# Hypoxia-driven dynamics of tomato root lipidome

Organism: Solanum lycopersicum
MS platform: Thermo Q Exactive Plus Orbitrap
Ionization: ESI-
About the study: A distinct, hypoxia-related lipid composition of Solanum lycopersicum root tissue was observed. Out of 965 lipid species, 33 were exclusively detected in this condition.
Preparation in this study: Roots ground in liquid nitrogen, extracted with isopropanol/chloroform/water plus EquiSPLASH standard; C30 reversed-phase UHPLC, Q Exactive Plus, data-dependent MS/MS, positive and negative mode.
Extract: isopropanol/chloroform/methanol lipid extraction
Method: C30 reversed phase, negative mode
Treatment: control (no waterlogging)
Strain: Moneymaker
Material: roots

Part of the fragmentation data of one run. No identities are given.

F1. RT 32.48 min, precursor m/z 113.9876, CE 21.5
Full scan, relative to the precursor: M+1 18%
57.033 (4), 59.049 (6), 68.994 (100), 69.998 (85), 97.930 (3), 102.049 (1), 113.988 (16)

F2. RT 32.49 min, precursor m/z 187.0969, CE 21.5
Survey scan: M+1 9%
59.012 (5), 69.965 (2), 99.924 (7), 104.052 (2), 115.919 (5), 116.928 (2), 125.096 (47), 142.897 (16), 143.898 (19), 158.892 (22), 159.893 (29), 169.086 (2), 187.097 (100)

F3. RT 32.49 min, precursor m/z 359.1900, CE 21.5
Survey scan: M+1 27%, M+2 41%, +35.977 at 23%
112.984 (89), 120.870 (23), 233.165 (100), 282.856 (27), 295.182 (89), 304.065 (26)

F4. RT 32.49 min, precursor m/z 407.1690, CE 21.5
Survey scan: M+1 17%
68.994 (10), 112.984 (100), 279.937 (3)

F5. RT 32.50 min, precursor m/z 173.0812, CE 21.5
57.033 (6), 59.012 (9), 59.908 (3), 75.007 (3), 76.958 (5), 78.953 (10), 111.080 (46), 112.984 (15), 115.919 (4), 116.927 (5), 127.112 (6), 129.054 (4), 129.091 (7), 155.887 (4), 156.894 (5), 173.081 (100)

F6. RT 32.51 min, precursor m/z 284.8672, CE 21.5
106.048 (2), 112.984 (5), 139.012 (2), 158.890 (11), 195.058 (2), 212.102 (2), 234.165 (2), 252.877 (100)

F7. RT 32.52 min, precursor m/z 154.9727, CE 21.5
58.990 (10), 60.986 (25), 68.994 (18), 83.049 (1), 101.037 (2), 111.044 (2), 111.080 (1), 112.984 (100), 154.973 (2)

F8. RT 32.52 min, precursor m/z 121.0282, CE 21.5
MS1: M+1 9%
61.987 (3), 72.884 (2), 94.028 (4), 121.028 (100)

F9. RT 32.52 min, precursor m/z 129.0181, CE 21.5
70.002 (100), 85.028 (63), 99.924 (16), 101.023 (17), 129.018 (41)

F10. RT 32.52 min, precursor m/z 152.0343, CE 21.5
60.024 (3), 108.044 (5), 109.028 (2), 122.036 (4), 152.034 (100)

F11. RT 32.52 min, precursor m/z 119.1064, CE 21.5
52.952 (4), 59.940 (4), 61.987 (12), 68.940 (100), 99.924 (4), 100.924 (10), 101.922 (6)

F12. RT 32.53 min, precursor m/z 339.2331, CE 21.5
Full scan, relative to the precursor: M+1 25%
163.112 (4), 339.233 (100)

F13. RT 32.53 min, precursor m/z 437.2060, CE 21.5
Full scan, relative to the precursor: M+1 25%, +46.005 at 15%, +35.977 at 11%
68.994 (9), 112.984 (100)

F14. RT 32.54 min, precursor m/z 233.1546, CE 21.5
100.925 (1), 112.984 (14), 116.920 (2), 117.927 (1), 120.081 (1), 137.003 (2), 138.999 (47), 157.884 (7), 158.894 (7), 159.893 (8), 176.942 (2), 188.942 (9), 196.912 (1), 200.865 (6), 200.940 (22), 201.864 (3), 201.940 (22), 233.156 (100)

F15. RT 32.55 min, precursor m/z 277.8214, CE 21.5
61.987 (5), 112.984 (9), 136.108 (5), 183.834 (98), 277.821 (100)

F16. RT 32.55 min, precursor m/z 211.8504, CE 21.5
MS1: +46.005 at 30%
61.890 (2), 118.106 (2), 118.923 (4), 137.888 (2), 167.107 (4), 176.879 (2), 179.858 (100), 180.858 (47), 211.848 (15)

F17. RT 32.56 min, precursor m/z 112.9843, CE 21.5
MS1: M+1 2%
59.049 (2), 68.994 (100), 70.352 (1), 112.984 (9)

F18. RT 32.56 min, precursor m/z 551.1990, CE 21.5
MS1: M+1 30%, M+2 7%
68.994 (12), 112.984 (100)

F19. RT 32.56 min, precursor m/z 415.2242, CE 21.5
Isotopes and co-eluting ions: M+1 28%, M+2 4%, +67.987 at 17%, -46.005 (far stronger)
112.985 (66), 200.851 (58), 212.910 (100), 213.910 (85), 241.914 (79), 297.235 (53), 394.329 (55)

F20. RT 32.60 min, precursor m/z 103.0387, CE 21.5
57.033 (100), 59.012 (7), 59.049 (24), 77.019 (6), 103.039 (24)

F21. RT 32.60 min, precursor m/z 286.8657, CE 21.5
112.984 (8), 160.888 (7), 254.875 (100), 254.903 (5), 286.867 (3)

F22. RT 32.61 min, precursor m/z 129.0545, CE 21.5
61.987 (48), 67.017 (19), 85.028 (100), 101.023 (44), 129.055 (20)

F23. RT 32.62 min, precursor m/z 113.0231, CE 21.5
59.049 (2), 68.994 (100)

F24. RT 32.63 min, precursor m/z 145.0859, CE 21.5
81.033 (2), 83.049 (15), 99.080 (8), 99.924 (4), 100.932 (31), 101.059 (14), 101.933 (4), 115.919 (100), 116.919 (11), 116.927 (4), 145.086 (15)

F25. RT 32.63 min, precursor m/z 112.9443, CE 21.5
57.033 (1), 59.049 (2), 68.994 (100)

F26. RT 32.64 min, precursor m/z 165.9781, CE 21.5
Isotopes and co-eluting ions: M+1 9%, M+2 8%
74.014 (1), 122.032 (1), 134.124 (1), 165.978 (100)

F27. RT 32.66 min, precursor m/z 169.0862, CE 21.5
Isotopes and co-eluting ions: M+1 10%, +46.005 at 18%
53.909 (4), 71.049 (7), 81.033 (5), 88.024 (5), 97.064 (9), 125.022 (5), 125.060 (6), 125.096 (100), 169.086 (50)

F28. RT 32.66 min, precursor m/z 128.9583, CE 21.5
61.887 (19), 71.046 (65), 71.051 (52), 71.054 (46), 73.104 (19), 84.937 (20), 85.028 (100), 101.023 (37), 109.975 (18)

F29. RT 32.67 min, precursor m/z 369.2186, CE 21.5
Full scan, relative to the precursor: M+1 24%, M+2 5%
69.028 (5), 70.099 (41), 112.985 (10), 232.986 (25), 233.166 (69), 286.104 (5), 295.182 (100)

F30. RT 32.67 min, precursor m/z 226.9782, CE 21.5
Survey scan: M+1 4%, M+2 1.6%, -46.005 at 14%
68.994 (9), 112.984 (100)

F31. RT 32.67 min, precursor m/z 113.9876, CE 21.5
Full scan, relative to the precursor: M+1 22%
57.033 (3), 59.049 (5), 68.994 (100), 69.998 (83), 71.012 (1), 97.930 (2), 113.988 (16)

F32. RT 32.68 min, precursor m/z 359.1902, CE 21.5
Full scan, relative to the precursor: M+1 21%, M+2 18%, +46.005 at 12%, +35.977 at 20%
53.986 (18), 75.972 (15), 112.984 (57), 116.885 (17), 200.055 (18), 223.137 (19), 233.166 (100), 248.284 (19), 293.181 (17), 295.183 (33), 355.216 (16)

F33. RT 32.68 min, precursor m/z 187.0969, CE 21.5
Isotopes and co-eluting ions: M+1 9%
59.012 (3), 93.042 (2), 99.924 (7), 100.932 (2), 112.885 (2), 115.920 (6), 116.927 (3), 125.060 (2), 125.096 (45), 142.897 (15), 142.942 (2), 143.898 (15), 158.892 (25), 159.893 (28), 169.087 (3), 187.097 (100)

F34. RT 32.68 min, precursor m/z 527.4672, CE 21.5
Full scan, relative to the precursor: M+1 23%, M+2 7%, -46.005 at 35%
91.021 (2), 112.984 (5), 115.920 (3), 116.927 (4), 137.868 (2), 199.851 (3), 212.910 (15), 215.934 (4), 241.913 (13), 295.987 (1), 325.845 (3), 414.773 (2), 435.421 (3), 527.467 (100)

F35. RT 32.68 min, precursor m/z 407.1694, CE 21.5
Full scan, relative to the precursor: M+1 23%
68.994 (8), 112.984 (100), 117.852 (2), 130.108 (3), 135.106 (2), 182.856 (2), 255.217 (2), 369.950 (3)

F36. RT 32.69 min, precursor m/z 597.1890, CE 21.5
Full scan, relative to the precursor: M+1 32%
71.044 (4), 71.050 (15), 71.054 (9), 91.021 (4), 100.932 (20), 112.984 (13), 115.919 (44), 133.067 (6), 158.974 (100), 309.902 (5), 422.844 (5), 481.535 (4)

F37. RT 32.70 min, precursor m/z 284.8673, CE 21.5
112.984 (6), 158.890 (7), 252.877 (100), 284.868 (2)

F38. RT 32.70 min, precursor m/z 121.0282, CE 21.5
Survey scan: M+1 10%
70.974 (6), 70.978 (9), 94.029 (4), 121.028 (100)

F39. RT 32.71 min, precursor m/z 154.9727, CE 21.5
58.990 (10), 60.986 (28), 68.994 (18), 101.037 (2), 111.044 (2), 111.080 (2), 112.984 (100), 154.973 (2)

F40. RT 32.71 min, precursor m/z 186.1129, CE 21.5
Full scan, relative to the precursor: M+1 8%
99.924 (5), 112.984 (4), 125.096 (46), 142.897 (13), 158.892 (24), 169.086 (3), 186.113 (100)

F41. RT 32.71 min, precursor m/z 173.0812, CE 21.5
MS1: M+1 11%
57.033 (6), 59.012 (12), 70.003 (32), 76.957 (8), 78.953 (6), 99.924 (6), 111.080 (47), 112.984 (17), 127.112 (7), 129.054 (6), 129.091 (10), 129.878 (4), 156.894 (6), 173.081 (100)

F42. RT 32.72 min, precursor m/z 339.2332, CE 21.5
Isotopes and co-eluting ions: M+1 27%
163.111 (3), 339.233 (100)

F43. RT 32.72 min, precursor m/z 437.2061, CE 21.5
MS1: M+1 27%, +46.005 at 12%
68.994 (10), 112.984 (100)

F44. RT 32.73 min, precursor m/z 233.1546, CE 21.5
51.967 (1), 100.925 (2), 112.984 (15), 120.080 (2), 137.004 (3), 138.999 (43), 143.951 (1), 144.951 (2), 157.884 (5), 158.892 (7), 159.893 (8), 176.942 (3), 188.943 (8), 200.866 (6), 200.940 (21), 201.865 (4), 201.941 (23), 233.156 (100)

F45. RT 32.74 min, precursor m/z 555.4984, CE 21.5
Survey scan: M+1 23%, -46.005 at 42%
66.061 (2), 71.049 (4), 71.053 (3), 71.057 (3), 91.021 (3), 112.984 (2), 261.044 (2), 416.414 (2), 435.903 (1), 463.454 (3), 555.498 (100)

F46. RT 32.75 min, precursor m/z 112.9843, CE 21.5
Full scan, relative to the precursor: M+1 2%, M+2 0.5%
59.049 (2), 68.904 (3), 68.908 (2), 68.994 (100), 112.984 (9)

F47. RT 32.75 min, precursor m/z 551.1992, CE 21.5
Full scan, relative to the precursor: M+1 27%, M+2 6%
68.994 (11), 112.984 (100)

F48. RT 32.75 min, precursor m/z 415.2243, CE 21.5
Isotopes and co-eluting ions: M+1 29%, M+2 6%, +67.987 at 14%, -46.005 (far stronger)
74.974 (36), 111.997 (35), 112.984 (65), 212.910 (100), 213.912 (67), 216.845 (39), 241.912 (64), 242.916 (54), 295.182 (35), 314.154 (36), 318.968 (36)

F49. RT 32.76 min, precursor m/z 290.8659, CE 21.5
112.984 (1), 164.888 (13), 258.876 (100), 276.207 (1), 290.867 (2)

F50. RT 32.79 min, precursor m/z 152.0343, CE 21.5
70.055 (15), 70.059 (4), 95.093 (2), 122.036 (5), 152.034 (100)

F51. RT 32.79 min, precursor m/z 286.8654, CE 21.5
92.926 (2), 112.984 (8), 124.137 (3), 160.887 (11), 207.253 (2), 254.876 (100), 254.903 (4), 286.867 (3)
